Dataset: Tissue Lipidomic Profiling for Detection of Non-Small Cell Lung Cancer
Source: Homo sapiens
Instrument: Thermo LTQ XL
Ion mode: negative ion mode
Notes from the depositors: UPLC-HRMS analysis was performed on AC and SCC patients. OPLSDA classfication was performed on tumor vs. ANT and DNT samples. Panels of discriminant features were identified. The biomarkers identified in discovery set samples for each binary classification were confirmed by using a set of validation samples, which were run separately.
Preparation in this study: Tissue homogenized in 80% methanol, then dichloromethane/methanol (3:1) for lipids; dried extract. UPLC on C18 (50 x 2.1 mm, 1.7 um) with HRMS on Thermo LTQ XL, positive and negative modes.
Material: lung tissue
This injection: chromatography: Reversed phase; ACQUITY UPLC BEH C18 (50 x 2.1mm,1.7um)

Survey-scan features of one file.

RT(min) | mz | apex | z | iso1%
3.92 | 473.2828 | 7.0e4 | - | -
3.92 | 123.0551 | 6.7e4 | - | -
3.92 | 209.0824 | 6.1e4 | - | -
3.94 | 636.4237 | 3.4e5 | 1 | 50
3.94 | 136.0504 | 2.1e5 | - | -
3.94 | 267.2690 | 1.4e5 | - | -
3.94 | 609.4036 | 1.3e5 | - | -
3.94 | 740.5211 | 1.2e5 | - | -
3.94 | 209.0662 | 1.0e5 | - | -
3.94 | 701.3403 | 7.9e4 | - | -
3.94 | 720.4829 | 7.5e4 | - | -
3.94 | 360.7149 | 5.9e4 | - | -
3.94 | 360.2911 | 5.5e4 | - | -
3.94 | 1149.6905 | 5.4e4 | - | -
3.97 | 446.3769 | 6.0e5 | 1 | 38
3.97 | 867.5192 | 3.6e5 | 1 | 63
3.97 | 162.0662 | 1.3e5 | - | -
3.97 | 299.9191 | 9.7e4 | - | -
3.97 | 205.0512 | 6.8e4 | - | -
3.97 | 185.0816 | 6.7e4 | - | -
3.97 | 200.0821 | 5.5e4 | - | -
3.97 | 1135.6213 | 5.5e4 | - | -
3.97 | 949.5329 | 5.3e4 | - | -
3.99 | 862.5822 | 4.7e5 | 1 | 53
3.99 | 705.5198 | 2.7e5 | 1 | 45
3.99 | 444.3484 | 9.1e4 | - | -
3.99 | 198.0776 | 6.6e4 | - | -
3.99 | 792.5415 | 6.6e4 | - | -
3.99 | 221.0820 | 5.8e4 | - | -
4.01 | 843.5191 | 7.2e5 | 1 | 51
4.01 | 655.4225 | 1.5e5 | - | -
4.01 | 804.5194 | 8.6e4 | - | -
4.01 | 438.3049 | 8.0e4 | - | -
4.01 | 779.4727 | 7.6e4 | - | -
4.01 | 257.8419 | 7.1e4 | - | -
4.01 | 786.4939 | 6.7e4 | - | -
4.01 | 208.0257 | 6.1e4 | - | -
4.04 | 846.5868 | 2.4e5 | 1 | 59
4.04 | 177.8591 | 6.5e4 | - | -
4.04 | 713.4961 | 5.8e4 | - | -
4.04 | 972.6023 | 5.6e4 | - | -
4.06 | 858.5511 | 3.4e5 | 1 | 50
4.06 | 186.0665 | 1.3e5 | - | -
4.06 | 516.2636 | 9.6e4 | - | -
4.06 | 144.0443 | 8.8e4 | - | -
4.06 | 142.0498 | 7.6e4 | - | -
4.06 | 530.1775 | 6.9e4 | - | -
4.06 | 125.0343 | 6.8e4 | - | -
4.06 | 1153.6875 | 6.5e4 | - | -
4.06 | 118.0285 | 5.5e4 | - | -
4.08 | 112.9882 | 6.4e4 | - | -
4.10 | 738.5086 | 4.5e5 | - | -
4.10 | 905.5193 | 2.2e5 | 1 | 50
4.10 | 215.8372 | 1.2e5 | - | -
4.10 | 117.0194 | 8.6e4 | - | -
4.10 | 194.0352 | 7.9e4 | - | -
4.10 | 210.0776 | 6.6e4 | - | -
4.10 | 994.5933 | 5.9e4 | - | -
4.10 | 126.0184 | 5.9e4 | - | -
4.10 | 199.0253 | 5.5e4 | - | -
4.12 | 316.7392 | 3.8e5 | - | -
4.12 | 731.5356 | 1.1e5 | - | -
4.12 | 605.4457 | 9.7e4 | - | -
4.12 | 520.2662 | 7.9e4 | - | -
4.12 | 212.8488 | 6.6e4 | - | -
4.12 | 699.3250 | 6.4e4 | - | -
4.12 | 174.8600 | 6.2e4 | - | -
4.12 | 652.4562 | 6.0e4 | - | -
4.12 | 855.5957 | 5.5e4 | - | -
4.14 | 142.0399 | 3.5e5 | - | -
4.14 | 1111.6203 | 2.9e5 | 1 | 59
4.14 | 886.5826 | 1.4e5 | 1 | 55
4.14 | 837.4906 | 1.2e5 | 1 | 62
4.14 | 631.4618 | 7.3e4 | - | -
4.14 | 217.8353 | 6.4e4 | - | -
4.14 | 724.9107 | 5.5e4 | - | -
4.18 | 764.5245 | 5.6e5 | - | -
4.18 | 870.5862 | 1.9e5 | 1 | 49
4.18 | 763.5615 | 1.8e5 | 1 | 41
4.18 | 774.5287 | 1.7e5 | - | -
4.18 | 789.1451 | 8.7e4 | - | -
4.18 | 342.1296 | 6.5e4 | - | -
4.20 | 840.5405 | 1.4e5 | 1 | 58
4.20 | 426.1256 | 1.0e5 | - | -
4.20 | 376.3221 | 8.3e4 | - | -
4.20 | 536.4110 | 8.1e4 | - | -
4.22 | 970.5940 | 2.2e5 | 1 | 60
4.22 | 870.5402 | 2.1e5 | - | -
4.22 | 735.5309 | 9.8e4 | - | -
4.22 | 779.5569 | 7.3e4 | - | -
4.22 | 269.2123 | 5.6e4 | - | -
4.25 | 869.5342 | 2.2e5 | - | -
4.25 | 758.5354 | 8.3e4 | - | -
4.25 | 708.4613 | 6.8e4 | - | -
4.25 | 236.1050 | 6.7e4 | - | -
4.25 | 804.5398 | 6.0e4 | - | -
4.25 | 997.6121 | 5.3e4 | - | -
4.27 | 673.4054 | 6.1e5 | 1 | 45
4.27 | 622.4081 | 1.2e5 | - | -
4.27 | 878.5468 | 9.1e4 | 1 | 52
4.27 | 618.4781 | 5.6e4 | - | -
4.29 | 849.5486 | 1.5e5 | - | -
4.29 | 802.5245 | 1.1e5 | 1 | 57
4.29 | 1137.6926 | 7.3e4 | - | -
4.29 | 775.5327 | 7.1e4 | - | -
4.29 | 158.9775 | 5.8e4 | - | -
4.31 | 881.5194 | 4.2e5 | 1 | 65
4.31 | 532.9258 | 9.2e4 | - | -
4.31 | 866.5566 | 6.9e4 | - | -
4.31 | 806.5355 | 6.0e4 | - | -
4.33 | 390.3378 | 2.7e5 | 1 | 30
4.33 | 761.5460 | 2.4e5 | 1 | 43
4.33 | 564.4039 | 1.7e5 | - | -
4.33 | 805.4874 | 1.4e5 | - | -
4.33 | 734.4743 | 1.2e5 | - | -
4.33 | 196.9098 | 8.0e4 | - | -
4.33 | 1137.6355 | 7.1e4 | - | -
4.33 | 171.1017 | 6.2e4 | - | -
4.33 | 731.4871 | 5.8e4 | - | -
4.33 | 348.9575 | 5.3e4 | - | -
4.35 | 121.0394 | 5.3e5 | - | -
4.35 | 855.5040 | 3.9e5 | 1 | 38
4.35 | 469.0213 | 3.8e5 | 1 | 20
4.35 | 318.7373 | 1.9e5 | - | -
4.35 | 255.8437 | 1.4e5 | - | -
4.38 | 132.0555 | 1.9e5 | - | -
4.38 | 1017.5404 | 1.5e5 | 1 | 45
4.38 | 717.4718 | 8.8e4 | - | -
4.38 | 180.0558 | 6.6e4 | - | -
4.38 | 139.0501 | 5.8e4 | - | -
4.38 | 696.4964 | 5.4e4 | - | -
4.40 | 508.2661 | 3.3e5 | 2 | 49
4.40 | 782.5345 | 2.3e5 | 1 | 55
4.40 | 118.0397 | 1.9e5 | - | -
4.40 | 369.3375 | 1.2e5 | - | -
4.40 | 1161.6355 | 8.4e4 | 1 | 88
4.40 | 752.4886 | 5.8e4 | - | -
4.42 | 854.5925 | 9.7e4 | 1 | 76
4.42 | 887.6499 | 7.0e4 | - | -
4.46 | 917.5403 | 3.0e5 | 1 | 57
4.46 | 757.5023 | 2.1e5 | - | -
4.46 | 780.4829 | 1.1e5 | 1 | 40
4.46 | 193.0511 | 8.1e4 | - | -
4.46 | 1135.6215 | 5.5e4 | - | -
4.46 | 213.0774 | 5.4e4 | - | -
4.46 | 115.0288 | 5.2e4 | - | -
4.48 | 898.5628 | 1.7e5 | - | -
4.48 | 434.3641 | 9.6e4 | - | -
4.48 | 532.1772 | 5.2e4 | - | -
4.48 | 205.0512 | 5.2e4 | - | -
4.50 | 857.5191 | 5.8e5 | 1 | 46
4.50 | 521.2737 | 8.7e4 | - | -
4.50 | 476.3383 | 6.0e4 | - | -
4.50 | 887.5063 | 5.6e4 | - | -
4.52 | 489.4063 | 4.6e5 | 1 | 31
4.52 | 848.5456 | 3.3e5 | - | -
4.52 | 659.5121 | 1.9e5 | - | -
4.52 | 787.5231 | 1.9e5 | 1 | 67
4.52 | 526.4478 | 1.2e5 | - | -
4.52 | 810.5299 | 1.0e5 | - | -
4.52 | 165.9050 | 9.4e4 | - | -
4.52 | 709.5066 | 8.5e4 | - | -
4.52 | 767.5342 | 5.5e4 | - | -
4.54 | 765.5278 | 2.4e5 | - | -
4.54 | 758.5052 | 1.0e5 | - | -
4.54 | 191.1069 | 8.4e4 | - | -
4.54 | 813.4353 | 6.9e4 | - | -
4.54 | 152.0706 | 5.3e4 | - | -
4.56 | 699.4421 | 6.9e5 | 1 | 48
4.56 | 854.5464 | 5.9e5 | 1 | 56
4.56 | 106.0397 | 2.5e5 | - | -
4.56 | 294.1792 | 8.3e4 | - | -
4.56 | 693.4716 | 8.3e4 | - | -
4.56 | 929.5492 | 8.1e4 | - | -
4.56 | 557.4578 | 7.4e4 | - | -
4.56 | 198.0775 | 5.4e4 | - | -
4.59 | 790.4855 | 1.4e5 | 1 | 48
4.59 | 1123.6730 | 9.7e4 | 1 | 70
4.59 | 662.4763 | 9.4e4 | - | -
4.59 | 660.5160 | 7.1e4 | - | -
4.59 | 884.5595 | 5.4e4 | - | -
4.61 | 720.8975 | 3.9e5 | 2 | 76
4.61 | 901.5444 | 2.0e5 | - | -
4.61 | 878.5854 | 9.2e4 | - | -
4.61 | 438.3051 | 7.8e4 | - | -
4.61 | 233.1542 | 6.7e4 | - | -
4.61 | 908.5390 | 5.6e4 | - | -
4.63 | 719.4889 | 6.4e5 | 1 | 39
4.63 | 754.5032 | 4.6e5 | 1 | 41
4.63 | 552.4635 | 3.9e5 | 1 | 37
4.63 | 845.5350 | 3.1e5 | 1 | 68
4.63 | 900.5364 | 8.7e4 | - | -
4.63 | 881.5660 | 7.0e4 | - | -
4.63 | 171.1017 | 6.7e4 | - | -
4.63 | 164.0343 | 5.3e4 | - | -
4.67 | 620.4513 | 2.3e5 | 1 | 40
4.67 | 1189.7587 | 1.5e5 | 1 | 59
4.67 | 813.5390 | 1.5e5 | - | -
4.67 | 216.0126 | 8.3e4 | - | -
4.67 | 123.0074 | 7.7e4 | - | -
4.67 | 542.4347 | 7.2e4 | - | -
4.67 | 201.0772 | 5.4e4 | - | -
4.67 | 451.3547 | 5.4e4 | - | -
4.67 | 924.5517 | 5.3e4 | - | -
4.69 | 742.5456 | 5.6e4 | - | -
4.69 | 150.0185 | 5.5e4 | - | -
4.71 | 831.5035 | 5.1e5 | - | -
4.71 | 390.3379 | 3.4e5 | 1 | 31
4.71 | 685.5283 | 1.9e5 | 1 | 51
4.71 | 569.4536 | 1.1e5 | - | -
4.71 | 696.4965 | 1.0e5 | - | -
4.71 | 820.5700 | 9.2e4 | - | -
4.71 | 867.5208 | 8.8e4 | - | -
4.71 | 816.5017 | 8.4e4 | - | -
4.71 | 792.5407 | 7.8e4 | - | -
4.71 | 271.1035 | 6.1e4 | - | -
4.71 | 866.5177 | 5.9e4 | - | -
4.71 | 190.0613 | 5.9e4 | - | -
4.71 | 269.2124 | 5.9e4 | - | -
4.71 | 904.6013 | 5.3e4 | - | -
4.72 | 638.4769 | 1.1e5 | - | -
4.72 | 734.4755 | 1.0e5 | - | -
4.72 | 735.5226 | 8.4e4 | 1 | 65
4.72 | 219.0409 | 8.0e4 | - | -
4.74 | 874.5625 | 6.8e5 | 1 | 49
4.74 | 915.5997 | 1.5e5 | 1 | 56
4.74 | 961.6073 | 1.0e5 | 1 | 49
4.74 | 801.5393 | 9.2e4 | - | -
4.74 | 969.6121 | 7.9e4 | - | -
4.74 | 158.9775 | 5.6e4 | - | -
4.76 | 831.5489 | 6.8e4 | - | -
4.76 | 297.2435 | 6.4e4 | - | -
4.76 | 207.0407 | 6.3e4 | - | -
4.76 | 814.5419 | 6.3e4 | - | -
4.76 | 124.0391 | 5.3e4 | - | -
4.80 | 736.4921 | 1.8e5 | 1 | 39
4.80 | 135.0551 | 1.3e5 | - | -
4.80 | 1191.7715 | 1.1e5 | 1 | 65
4.80 | 783.5391 | 9.2e4 | - | -
4.80 | 763.5610 | 7.7e4 | - | -
4.80 | 313.2385 | 6.3e4 | - | -
4.83 | 267.2690 | 2.0e5 | - | -
4.83 | 760.4904 | 1.7e5 | 1 | 64
4.83 | 876.5690 | 9.6e4 | - | -
4.85 | 316.7391 | 2.9e5 | - | -
4.85 | 826.5541 | 2.2e5 | - | -
4.85 | 786.5312 | 1.2e5 | 1 | 62
4.85 | 186.1127 | 8.1e4 | - | -
4.85 | 192.0305 | 6.5e4 | - | -
4.85 | 182.0812 | 5.2e4 | - | -
4.89 | 818.5563 | 1.6e5 | - | -
4.89 | 714.5090 | 1.2e5 | 1 | 48
4.89 | 125.0231 | 6.1e4 | - | -
4.91 | 736.5179 | 1.9e5 | - | -
4.91 | 255.8437 | 1.3e5 | - | -
4.94 | 196.9835 | 1.0e5 | - | -
4.96 | 636.4230 | 6.9e5 | - | -
4.96 | 290.0689 | 4.9e5 | - | -
4.96 | 701.3414 | 1.4e5 | - | -
4.98 | 139.0056 | 6.8e5 | - | -
4.98 | 248.0822 | 4.1e5 | - | -
4.98 | 186.0301 | 3.1e5 | - | -
4.98 | 115.9190 | 1.8e5 | - | -
5.02 | 1087.6192 | 8.8e5 | 1 | 64
5.02 | 1014.6204 | 8.6e5 | 1 | 51
5.02 | 573.4183 | 8.2e5 | - | -
5.02 | 565.4330 | 7.8e5 | - | -
5.02 | 898.5350 | 7.1e5 | - | -
5.02 | 574.4180 | 6.2e5 | - | -
5.02 | 531.1738 | 5.3e5 | - | -
5.02 | 924.5511 | 4.7e5 | - | -
5.02 | 158.9744 | 4.6e5 | - | -
5.02 | 975.5839 | 4.6e5 | - | -
5.02 | 585.3608 | 4.2e5 | - | -
5.02 | 1123.6742 | 3.7e5 | - | -
5.02 | 673.4308 | 3.6e5 | - | -
5.02 | 974.5878 | 3.3e5 | - | -
5.02 | 115.0023 | 1.8e5 | - | -
5.05 | 563.2284 | 8.6e5 | - | -
5.05 | 817.5034 | 8.6e5 | 1 | 31
5.05 | 872.5539 | 7.7e5 | 1 | 40
5.05 | 880.5606 | 7.1e5 | 1 | 77
5.05 | 192.8811 | 6.8e5 | - | -
5.05 | 660.4616 | 6.4e5 | - | -
5.05 | 762.5086 | 6.1e5 | - | -
5.05 | 170.8322 | 6.0e5 | - | -
5.05 | 843.5191 | 5.8e5 | - | -
5.05 | 530.3530 | 5.7e5 | - | -
5.05 | 1032.6285 | 5.6e5 | - | -
5.05 | 869.5315 | 5.4e5 | - | -
5.05 | 132.0290 | 5.4e5 | - | -
5.05 | 307.0671 | 5.2e5 | - | -
5.05 | 917.5464 | 5.1e5 | - | -
5.05 | 785.5250 | 4.8e5 | - | -
5.05 | 742.5480 | 4.8e5 | - | -
5.05 | 767.4884 | 4.4e5 | - | -
5.05 | 731.4871 | 4.2e5 | - | -
5.05 | 180.8587 | 3.7e5 | - | -
5.05 | 353.2005 | 3.6e5 | - | -
5.05 | 193.1320 | 3.3e5 | - | -
5.05 | 261.0595 | 3.3e5 | - | -
5.05 | 557.2292 | 3.1e5 | - | -
5.05 | 248.9602 | 3.0e5 | - | -
5.05 | 381.2321 | 3.0e5 | - | -
5.05 | 756.4851 | 2.9e5 | - | -
5.05 | 955.6045 | 2.9e5 | - | -
5.05 | 147.0188 | 2.6e5 | - | -
5.05 | 721.4935 | 2.5e5 | - | -
5.05 | 168.8353 | 2.5e5 | - | -
5.05 | 171.0303 | 2.4e5 | - | -
5.05 | 470.1265 | 2.2e5 | - | -
5.05 | 323.1154 | 2.1e5 | - | -
5.09 | 757.5043 | 9.2e5 | 1 | 32
5.09 | 485.2727 | 9.1e5 | - | -
5.09 | 132.0191 | 9.0e5 | - | -
5.09 | 116.9272 | 8.8e5 | - | -
5.09 | 134.8934 | 8.5e5 | - | -
5.09 | 469.0213 | 8.4e5 | - | -
5.09 | 115.9193 | 8.0e5 | - | -
5.09 | 874.5342 | 7.9e5 | 1 | 72
5.09 | 934.5555 | 7.0e5 | 1 | 60
5.09 | 141.0195 | 7.0e5 | - | -
5.09 | 207.0674 | 7.0e5 | - | -
5.09 | 1111.6198 | 6.6e5 | - | -
5.09 | 1044.6136 | 6.4e5 | 1 | 38
5.09 | 977.5806 | 6.3e5 | - | -
5.09 | 206.9722 | 5.6e5 | - | -
5.09 | 309.1743 | 5.3e5 | - | -
5.09 | 311.1688 | 5.0e5 | - | -
5.09 | 178.9768 | 4.8e5 | - | -
5.09 | 562.2291 | 4.7e5 | - | -
5.09 | 313.0598 | 4.6e5 | - | -
5.09 | 118.0034 | 4.4e5 | - | -
5.09 | 560.2291 | 4.1e5 | - | -
5.09 | 136.0140 | 3.8e5 | - | -
5.09 | 266.0880 | 3.7e5 | - | -
5.09 | 165.0183 | 3.4e5 | - | -
5.09 | 108.0189 | 3.3e5 | - | -
5.09 | 116.9987 | 3.2e5 | - | -
5.09 | 169.0510 | 3.1e5 | - | -
5.09 | 194.0463 | 2.7e5 | - | -
5.09 | 138.9694 | 2.7e5 | - | -
5.09 | 358.9519 | 2.6e5 | - | -
5.09 | 146.0447 | 2.6e5 | - | -
5.09 | 871.4437 | 2.6e5 | - | -
5.09 | 187.0244 | 2.6e5 | - | -
5.09 | 947.4018 | 2.5e5 | - | -
5.09 | 162.0299 | 2.5e5 | - | -
5.09 | 299.9191 | 2.4e5 | - | -
5.09 | 264.0772 | 2.4e5 | - | -
5.09 | 565.2300 | 2.3e5 | - | -
5.09 | 248.0576 | 2.3e5 | - | -
5.09 | 421.2264 | 2.3e5 | - | -
5.09 | 397.2264 | 2.0e5 | - | -
5.09 | 172.8295 | 2.0e5 | - | -
5.11 | 909.5516 | 8.2e5 | - | -
5.11 | 933.5512 | 6.9e5 | - | -
5.11 | 293.1791 | 6.8e5 | - | -
5.11 | 783.5207 | 5.4e5 | - | -
5.11 | 707.4871 | 4.7e5 | - | -
5.11 | 315.0555 | 4.7e5 | - | -
5.11 | 545.3476 | 3.9e5 | - | -
5.11 | 337.2059 | 3.8e5 | - | -
5.11 | 985.5689 | 3.6e5 | - | -
5.11 | 122.0347 | 3.3e5 | - | -
5.11 | 557.4563 | 3.2e5 | - | -
5.11 | 922.5720 | 2.6e5 | - | -
5.11 | 177.8591 | 2.4e5 | - | -
5.11 | 224.0228 | 2.2e5 | - | -
5.13 | 900.5488 | 8.1e5 | - | -
5.13 | 1023.6208 | 7.4e5 | 1 | 59
5.13 | 955.5361 | 7.4e5 | - | -
5.13 | 1075.6145 | 7.3e5 | 1 | 61
5.13 | 1067.6094 | 7.2e5 | 1 | 88
5.13 | 1025.6372 | 6.9e5 | 1 | 71
5.13 | 1031.6239 | 6.2e5 | - | -
5.13 | 899.5374 | 4.7e5 | - | -
5.13 | 214.3815 | 4.4e5 | - | -
5.13 | 912.5529 | 3.8e5 | - | -
5.13 | 949.4005 | 3.1e5 | - | -
5.13 | 521.2798 | 2.9e5 | - | -
5.13 | 1199.6352 | 2.9e5 | - | -
5.13 | 530.4346 | 2.9e5 | - | -
5.13 | 325.0944 | 2.7e5 | - | -
5.13 | 275.9942 | 2.5e5 | - | -
5.13 | 166.0170 | 2.3e5 | - | -
5.14 | 928.5459 | 8.2e5 | 1 | 59
5.14 | 1070.6277 | 8.0e5 | - | -
5.14 | 1049.6366 | 6.7e5 | 1 | 53
5.14 | 168.0193 | 6.3e5 | - | -
5.14 | 163.0251 | 5.1e5 | - | -
5.14 | 946.5838 | 4.5e5 | - | -
5.14 | 868.5612 | 4.3e5 | - | -
5.14 | 209.0462 | 4.0e5 | - | -
5.14 | 281.0939 | 3.7e5 | - | -
5.14 | 183.0303 | 2.8e5 | - | -
5.14 | 197.0461 | 2.5e5 | - | -
5.14 | 1140.6554 | 2.4e5 | - | -
5.14 | 184.0508 | 2.4e5 | - | -
5.16 | 930.5618 | 5.2e5 | - | -
